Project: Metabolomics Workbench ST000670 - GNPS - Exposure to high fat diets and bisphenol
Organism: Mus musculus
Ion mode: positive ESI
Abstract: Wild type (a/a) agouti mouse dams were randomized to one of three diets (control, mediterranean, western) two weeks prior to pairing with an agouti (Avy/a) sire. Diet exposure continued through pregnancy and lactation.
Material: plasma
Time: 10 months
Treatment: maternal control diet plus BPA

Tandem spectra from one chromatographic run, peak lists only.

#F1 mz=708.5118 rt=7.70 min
strong (>30%): 708.5118 663.4543 685.4354 607.3890
medium (5-30%): 551.3286 495.2651 664.4589
weak (<5%): 439.2038

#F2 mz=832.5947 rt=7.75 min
strong (>30%): 821.6501
medium (5-30%): 762.5752 649.5174 773.5133 774.6395 638.5845 763.6012 184.0737 612.6094 670.6280 652.6218 630.6161
weak (<5%): 601.5219

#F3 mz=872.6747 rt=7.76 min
strong (>30%): 814.6863
medium (5-30%): 872.6672 184.0731 832.5844 813.6830
weak (<5%): 832.6561

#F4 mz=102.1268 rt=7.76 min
strong (>30%): 102.1284 60.0467
medium (5-30%): 60.0827
weak (<5%): 53.0034

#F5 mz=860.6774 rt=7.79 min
strong (>30%): 846.6377 835.6635 788.6157 802.6281 788.6685
medium (5-30%): 776.5878 184.0731 652.6006
weak (<5%): 787.5547

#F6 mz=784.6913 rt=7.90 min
strong (>30%): 766.6560 604.6020
medium (5-30%): 264.2690 586.5905 184.0730 643.5948 622.6116

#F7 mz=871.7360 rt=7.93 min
strong (>30%): 816.6453 813.6837 184.0732
medium (5-30%): 871.7384

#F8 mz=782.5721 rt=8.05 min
strong (>30%): 782.5778 758.5733
medium (5-30%): 641.5876 184.0733 617.5872
weak (<5%): 723.4908 599.5013

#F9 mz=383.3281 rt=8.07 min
strong (>30%): 383.3301 279.0959
medium (5-30%): 219.0592 195.0563 149.0234 195.0178
weak (<5%): 237.0642 219.0783 81.0691 207.0809 279.1174 279.1293 237.0316 237.0990 185.1331 177.0391

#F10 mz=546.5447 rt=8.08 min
strong (>30%): 413.2697 515.4096 546.5468 383.3311 151.0963
medium (5-30%): 329.2150 143.0168 301.1426 532.4208 532.4534 413.2999 347.3092
weak (<5%): 151.1097 133.0871

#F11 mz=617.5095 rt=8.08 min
strong (>30%): 617.5147
medium (5-30%): 576.5695 546.5499 413.2686 236.2384 576.5894 594.5870 264.2759 515.4126 282.2849
weak (<5%): 577.4639 383.3319 558.5601 337.2824 577.6132 369.3615 413.3100 369.3471 151.0941 577.4537 264.2609

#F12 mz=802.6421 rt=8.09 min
strong (>30%): 184.0742
medium (5-30%): 185.0765
